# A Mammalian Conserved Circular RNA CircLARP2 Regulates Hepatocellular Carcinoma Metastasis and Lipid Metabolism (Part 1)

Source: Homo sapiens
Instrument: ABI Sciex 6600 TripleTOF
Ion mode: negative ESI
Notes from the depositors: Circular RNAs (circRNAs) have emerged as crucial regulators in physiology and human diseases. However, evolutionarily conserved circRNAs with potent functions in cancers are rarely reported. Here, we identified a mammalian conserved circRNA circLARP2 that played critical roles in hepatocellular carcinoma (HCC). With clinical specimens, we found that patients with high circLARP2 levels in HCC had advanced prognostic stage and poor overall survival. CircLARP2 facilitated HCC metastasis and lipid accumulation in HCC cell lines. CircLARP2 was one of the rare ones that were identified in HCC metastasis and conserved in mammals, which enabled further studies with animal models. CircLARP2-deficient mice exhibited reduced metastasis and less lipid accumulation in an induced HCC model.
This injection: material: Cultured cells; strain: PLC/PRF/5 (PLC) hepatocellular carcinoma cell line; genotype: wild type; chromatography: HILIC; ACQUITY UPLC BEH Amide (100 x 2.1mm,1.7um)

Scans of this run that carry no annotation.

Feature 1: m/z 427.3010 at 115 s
    61.9875,7500
    129.0524,2500
    169.0947,2500
    255.0955,2500
    255.2301,2500
    264.1583,2500
    280.2947,2500
    292.2910,2500
    349.3166,10000
    393.3097,5000
    422.3541,2500
    423.3509,2500

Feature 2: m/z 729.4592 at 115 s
    132.0466,2001
    167.0108,2001
    254.2075,4001
    255.2279,5999
    256.2323,2001
    267.2343,4001
    281.2412,10000
    282.2436,4001
    282.2530,2001
    283.2596,8002
    284.2608,2001
    327.2310,2001
    401.2327,2001
    446.2971,2001
    451.2711,4001
    451.2950,2001
    464.3067,2001
    465.3246,2001
    729.4695,4001

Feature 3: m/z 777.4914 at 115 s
    61.9908,2681
    253.2205,1787
    255.2346,894
    267.2251,894
    281.1729,894
    281.2223,894
    281.2365,894
    281.2553,2681
    282.2388,1787
    282.2530,894
    283.2264,894
    283.2525,894
    283.2761,894
    303.2281,1787
    304.2273,894
    327.2336,1787
    328.2307,894
    329.2371,1787
    703.5483,10000
    704.4990,1787
    704.5512,1787
    727.5353,1787
    729.4999,2681
    729.5341,5361
    729.5607,2681
    729.5910,2681
    730.5212,1787
    730.5781,1787

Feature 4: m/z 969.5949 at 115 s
    121.0353,3999
    180.0318,2000
    210.0536,2000
    703.5297,3999
    703.5520,2000
    746.5015,2000
    766.5051,2000
    770.5407,3999
    770.6070,2000
    771.5474,2000
    773.5235,2000
    777.5031,2000
    777.5579,3999
    831.4826,2000
    832.5931,2000
    832.6378,2000
    884.5468,2000
    887.5499,3999
    887.5792,3999
    887.6085,2000
    906.5383,2000
    906.5890,10000
    906.6652,2000
    907.5073,3999
    907.5708,2000

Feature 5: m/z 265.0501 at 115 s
    41.9980,544
    59.0149,1088
    61.9864,5181
    61.9930,2720
    63.9622,1632
    77.0418,2720
    78.9616,1088
    79.9548,1088
    80.9669,1088
    95.9492,544
    96.9594,10000
    101.0190,544
    121.0307,2720
    139.0710,544
    165.0229,544
    180.0337,1088
    205.1642,544
    222.9934,544
    223.0123,544
    238.0901,544

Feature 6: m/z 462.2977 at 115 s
    59.0138,5000
    61.9919,5000
    78.9603,7500
    96.9608,5000
    121.0276,2500
    140.0121,2500
    153.0064,2500
    165.0518,2500
    165.0627,5000
    196.0400,10000
    196.0518,2500
    265.1572,5000
    265.2465,2500
    269.2456,2500
    281.2435,2500
    282.2459,2500
    462.2984,10000

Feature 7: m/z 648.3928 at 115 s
    140.0088,10000
    171.0995,10000
    185.1105,10000
    201.1069,10000
    255.2189,10000
    303.2257,10000
    354.7475,10000
    492.3304,10000
    605.2919,10000

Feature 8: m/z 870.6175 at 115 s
    61.9886,703
    141.0165,703
    281.2483,1053
    303.2257,703
    305.2452,703
    766.5440,5601
    788.5084,703
    789.5109,703
    790.5259,703
    790.5575,703
    795.5671,703
    796.5860,10000
    797.5738,1405
    840.4652,703
    840.5426,1053

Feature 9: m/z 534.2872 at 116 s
    44.9983,1010
    281.2460,10000
    281.2766,2019
    282.2366,1010
    287.1370,2019
    309.2773,2019
    375.0130,1010
    488.2888,1010
    534.2901,3030

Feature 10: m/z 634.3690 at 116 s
    171.0996,7241
    255.2257,4346
    255.2414,2896
    281.2507,10000
    283.2596,1448
    287.1346,1448
    480.3047,1448
    534.2901,2896
    534.4103,1448
    634.3643,1448

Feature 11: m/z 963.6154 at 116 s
    63.9611,1418
    119.9418,1418
    121.0276,2837
    146.9648,1418
    147.9904,1418
    170.0370,1418
    179.0322,2837
    179.0416,1418
    180.0187,4258
    203.0224,1418
    204.0267,1418
    281.2578,1418
    673.4753,1418
    744.5450,7095
    744.5795,2837
    745.5576,1418
    745.5806,1418
    764.5070,1418
    770.5565,1418
    777.5346,1418
    798.4989,1418
    806.5676,2837
    806.5995,2837
    847.5234,2837
    880.6105,10000
    881.5031,5674
    881.5615,2837
    881.5991,2837

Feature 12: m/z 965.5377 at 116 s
    63.9555,1105
    132.0499,3315
    178.9870,2211
    179.0322,2211
    180.0168,10000
    180.0432,2211
    744.5642,2211
    762.5036,2211
    770.5253,1105
    770.5721,4421
    771.5905,2211
    806.5795,1105
    847.5398,1105
    849.5250,5527
    849.5536,7158
    850.5450,1105
    880.5021,1105
    880.5688,1105
    880.6105,1105
    883.5443,2211
    963.5359,1105
    963.5882,1105
    963.6187,2211

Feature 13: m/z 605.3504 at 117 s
    61.9886,3333
    171.1033,3333
    196.0322,3333
    255.2235,6665
    283.2336,3333
    283.2549,3333
    327.2235,10000
    450.2927,6665
    463.2205,3333
    524.2625,3333
    532.3204,3333
    561.2883,3333
    569.3130,3333
    605.3578,6665

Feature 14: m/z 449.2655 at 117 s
    61.9897,1440
    78.9566,720
    110.9884,720
    114.0333,720
    114.0423,720
    167.0055,720
    169.0966,1801
    196.0440,720
    243.0111,1440
    259.0336,720
    281.2460,10000
    282.2484,720
    287.1347,2126
    354.0546,1801
    361.1037,1440
    449.2617,1080

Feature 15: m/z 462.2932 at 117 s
    59.0149,3999
    61.9864,2000
    78.9566,3999
    78.9616,3999
    165.0537,6001
    168.0403,2000
    196.0302,3999
    236.0716,2000
    255.2235,2000
    265.2466,2000
    275.1129,2000
    281.2436,6001
    282.2413,3999
    287.1323,2000
    287.1513,2000
    361.1144,2000
    434.1129,2000
    449.2557,2000
    462.2925,10000

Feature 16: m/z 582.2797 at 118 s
    44.9992,2500
    140.0122,2500
    147.0500,2500
    152.9943,2500
    187.0907,2500
    196.0361,2500
    255.2347,2500
    281.2578,2500
    282.2507,2500
    283.2502,2500
    285.1073,2500
    285.2591,5000
    287.1466,2500
    313.2810,2500
    327.2337,2500
    329.2474,10000
    330.2501,2500
    357.2742,5000
    462.2925,5000
    508.2931,7500
    508.3343,7500
    508.3533,5000
    536.2797,2500

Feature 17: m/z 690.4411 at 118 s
    125.0990,431
    201.1169,646
    227.2013,10000
    228.1957,431
    241.2073,431
    253.2206,862
    254.2211,431
    255.2325,7312
    281.2484,3354
    327.2337,431
    452.2688,646
    462.2956,431
    480.3047,431
    506.3151,431
    508.3533,431
    631.3596,646
    690.4314,3539

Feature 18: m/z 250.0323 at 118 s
    61.9886,5000
    122.0624,5000
    132.0031,5000
    144.0343,10000
    147.0449,5000
    150.0625,10000
    165.0591,5000
    178.0521,5000
    234.1175,5000
    235.1291,5000

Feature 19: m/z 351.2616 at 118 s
    61.9842,10000
    98.9564,10000
    307.2592,10000

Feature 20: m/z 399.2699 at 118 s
    59.0138,1555
    74.0232,3110
    111.0580,1555
    121.0199,1555
    152.9943,1555
    238.2463,1555
    264.2611,3110
    307.2740,4666
    321.2851,10000
    339.2453,1555
    339.2764,1555
    339.3256,1555
    353.2777,3110
    365.2731,3110

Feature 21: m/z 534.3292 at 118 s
    168.0111,1438
    253.2116,1438
    266.2796,1438
    281.2484,10000
    287.1371,2876
    309.2748,1438
    335.3023,2876
    365.1173,1438
    367.2846,1438

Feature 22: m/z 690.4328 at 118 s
    201.1129,1106
    227.2013,7057
    253.2027,1106
    254.2211,1106
    255.2302,10000
    256.2369,1106
    281.2460,4423
    281.2625,2211
    309.2724,1106
    452.2569,1106
    480.3078,1106
    534.2609,1106
    631.3596,1106
    690.4277,4395

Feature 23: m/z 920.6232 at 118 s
    121.0214,1584
    163.0398,1584
    253.2161,1584
    281.2436,4756
    690.4830,1584
    690.5421,1584
    702.5351,1584
    770.5370,1584
    784.4459,1584
    784.4930,3169
    784.5206,6304
    784.5639,10000
    784.6033,6304
    785.5009,3169
    785.5403,3169
    785.5679,1584
    785.6270,1584
    822.5687,1584
    846.6033,3169

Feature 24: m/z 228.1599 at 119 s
    41.9925,1522
    59.0128,1522
    60.9761,1522
    61.9864,3044
    69.0071,4565
    71.0116,1522
    75.9432,3044
    76.9519,3044
    79.9600,6089
    96.9539,1522
    140.0156,1522
    148.0298,10000
    167.1309,1522

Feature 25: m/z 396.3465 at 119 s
    59.0149,5000
    61.9909,10000
    74.0063,2500
    74.0281,7500
    148.0230,2500
    257.1557,2500
    319.2686,2500

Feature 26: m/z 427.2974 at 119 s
    41.9971,1055
    59.0128,2111
    61.9887,5278
    74.0220,2111
    121.0231,2111
    165.0502,1055
    186.1157,1055
    235.1552,1055
    287.1349,1055
    292.3130,1055
    321.3257,1055
    349.3275,10000
    350.3130,1055
    381.3090,2111
    393.3185,5278
    397.2324,1055

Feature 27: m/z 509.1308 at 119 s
    61.9864,2500
    114.0409,2500
    169.0967,5000
    174.0532,5000
    255.1025,2500
    255.2215,2500
    281.0413,2500
    281.2486,10000
    284.2706,2500
    287.1397,10000
    287.1516,5000
    311.0916,2500
    349.3118,2500
    353.0482,5000
    381.3035,2500
    393.3102,7500

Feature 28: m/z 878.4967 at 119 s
    121.0308,785
    281.2533,2881
    742.5303,682
    742.5572,422
    770.5689,10000
    771.5678,1395
    804.5623,875

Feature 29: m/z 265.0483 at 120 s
    41.9980,1058
    59.0171,1058
    61.9897,6548
    77.0406,5288
    96.9608,10000
    121.0277,4231
    238.0904,1058

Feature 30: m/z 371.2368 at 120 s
    59.0149,6665
    74.0208,3333
    157.1236,3333
    291.2424,3333
    293.2554,10000
    293.2674,6665
    337.2608,3333

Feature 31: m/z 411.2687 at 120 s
    41.9971,955
    61.9864,955
    74.0220,1909
    111.0521,955
    113.0332,955
    276.2633,955
    293.2530,955
    305.2922,955
    333.2883,10000
    353.0323,955
    353.0508,1909
    365.2733,1909
    375.0351,1909
    377.2861,3818

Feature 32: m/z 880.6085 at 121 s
    121.0292,6250
    255.2304,732
    281.2415,732
    281.2509,732
    744.5455,10000
    745.5657,1099
    768.5417,732
    770.5687,8677
    771.5715,1099
    784.5762,1099
    784.6274,732
    806.5801,1099
    806.6040,732
    844.6058,1465
    858.5060,1823
    858.5430,1456
    859.5150,1465
    859.5520,732
    880.6153,7866

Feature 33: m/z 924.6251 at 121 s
    121.0292,1261
    141.0150,1261
    147.0416,630
    165.0502,2522
    179.0304,630
    180.0037,630
    687.5439,630
    730.5408,1261
    744.5647,5781
    744.5916,630
    744.6069,630
    745.5197,630
    745.5696,630
    770.5531,2522
    770.5687,3318
    784.5723,630
    784.6077,630
    806.6000,1261
    858.5266,1892
    858.5554,630
    858.6130,630
    859.5232,630
    859.5602,630
    880.5527,1246
    880.5986,10000
    881.5162,2522
    881.5662,1261
    924.6215,3154

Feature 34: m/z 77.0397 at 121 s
    59.9687,10000

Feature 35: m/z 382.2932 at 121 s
    74.0257,10000
    320.2585,5000

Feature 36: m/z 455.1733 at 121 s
    61.9875,5000
    127.0396,5000
    152.9961,5000
    192.0472,5000
    320.2610,10000
    338.2706,5000
    343.1518,5000
    353.0349,5000
    354.0389,5000
    363.2700,5000
    389.1494,10000

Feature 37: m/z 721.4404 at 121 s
    140.0106,548
    257.2254,1097
    258.2248,548
    259.2464,1097
    277.2170,548
    301.2132,2742
    302.2188,2742
    302.2969,1097
    303.2333,10000
    304.2423,548
    417.2299,1646
    417.2443,1097
    418.2639,1646
    418.2811,1646
    436.2647,1097
    436.2912,1646
    647.4481,548
    695.4622,1646
    695.4956,548

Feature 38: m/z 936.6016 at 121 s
    255.2281,879
    281.2462,2191
    744.5609,10000
    745.5581,1008

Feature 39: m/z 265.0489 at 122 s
    59.0117,3999
    61.9897,7524
    63.9634,1333
    74.0124,2666
    77.0394,8315
    79.9524,1333
    96.9595,6665
    121.0293,10000
    134.0224,1333
    238.0947,1333

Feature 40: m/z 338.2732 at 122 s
    59.0106,5000
    61.9864,5000
    63.9600,5000
    74.0245,10000
    77.0345,5000
    96.9567,5000
    150.0557,5000
    224.1807,5000
    248.9636,5000
    265.1392,5000
    265.1575,5000

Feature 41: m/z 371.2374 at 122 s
    59.0160,10000
    121.0308,6665
    132.0468,3333
    223.0230,3333
    236.0524,3333
    256.2259,3333
    293.2602,6665
    337.2480,3333

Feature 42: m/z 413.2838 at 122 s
    111.0536,1077
    212.0625,1077
    238.2530,1077
    250.2490,1077
    307.2496,1077
    307.2718,10000
    335.3077,7998
    339.2585,2153
    351.2525,2153
    351.2709,1077
    367.2849,1077
    377.0351,1077
    379.2921,3230

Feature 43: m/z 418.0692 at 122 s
    59.0171,1536
    61.9897,10000
    74.0087,3071
    121.0262,3840
    180.0603,768
    192.0531,7881
    193.0534,768
    250.2512,768
    282.2628,768
    289.1002,768
    307.2767,768
    335.2768,768
    335.3051,2303
    351.2578,768
    367.2849,768
    374.3008,1536

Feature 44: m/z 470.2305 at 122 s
    61.9875,6665
    74.0075,3333
    121.0293,3333
    192.0453,3333
    243.1777,3333
    269.2344,3333
    339.2663,3333
    351.2683,10000
    452.2482,3333
    470.2240,3333

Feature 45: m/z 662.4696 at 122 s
    59.0139,2500
    171.0997,2500
    227.1993,7500
    253.2074,5000
    281.2509,7500
    662.4650,10000

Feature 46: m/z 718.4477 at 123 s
    78.9592,582
    168.0495,582
    227.2014,1912
    228.2022,886
    229.1372,582
    253.2141,7897
    254.2235,8976
    255.2372,10000
    256.2259,2909
    257.2345,1912
    267.2253,582
    269.2505,886
    281.2438,4903
    282.2297,582
    282.2486,4239
    283.2527,1164
    436.2589,582
    436.2824,582
    454.2855,582
    460.2769,582
    462.2929,886
    480.3174,1164
    481.3003,1164
    482.3026,582
    701.4672,582
    716.2668,582
    716.2969,582

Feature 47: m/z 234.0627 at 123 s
    41.9980,3333
    59.0139,3333
    61.9865,6667
    64.0039,3333
    80.9645,3333
    84.0068,3333
    90.0075,3333
    94.0444,3333
    119.0281,3333
    120.0374,3333
    121.0510,3333
    136.0439,3333
    147.0280,6667
    160.0327,3333
    162.0368,3333
    162.0565,3333
    164.0607,3333
    175.0260,3333
    178.0748,3333
    180.0208,3333
    190.0063,3333
    191.0264,3333
    191.0478,10000
    192.0435,3333
    197.8960,3333
    207.0164,10000

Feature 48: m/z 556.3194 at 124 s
    61.9876,753
    168.0004,753
    192.0415,753
    205.1948,753
    270.0375,753
    270.0467,753
    281.2464,2258
    282.2464,753
    284.2470,753
    287.1374,753
    303.2311,10000
    331.2651,2258
    388.1193,753
    393.9822,753
    412.2568,753
    444.2016,753
    475.1978,753
    475.9854,753
    482.3060,753
    506.3221,1505
    535.9908,1505
    536.9965,753

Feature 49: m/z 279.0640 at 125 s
    59.0149,6665
    77.0382,3333
    91.0529,6665
    115.0394,3333
    121.0323,10000
    151.0539,3333

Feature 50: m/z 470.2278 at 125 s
    59.0095,1346
    61.9908,4038
    74.0039,1346
    111.0551,1346
    121.0277,1346
    129.0558,1346
    192.0531,2693
    193.0514,1346
    223.1720,1346
    238.2508,2693
    242.1686,1346
    242.1861,1346
    243.1733,2693
    243.1886,2693
    250.2400,2693
    250.2534,1346
    279.2772,1346
    307.2496,2693
    307.2693,10000
    339.2636,4038
    339.2766,1346
    351.2314,1346
    351.2656,6729
    351.2840,4038
    385.2343,1346
    385.2536,2693

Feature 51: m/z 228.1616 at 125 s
    41.9998,3333
    44.9992,3333
    61.9919,6665
    69.0094,6665
    71.9859,3333
    74.0015,3333
    79.9537,6665
    134.0207,3333
    148.0298,10000
    177.0299,6665
    210.0497,3333
    211.1345,3333
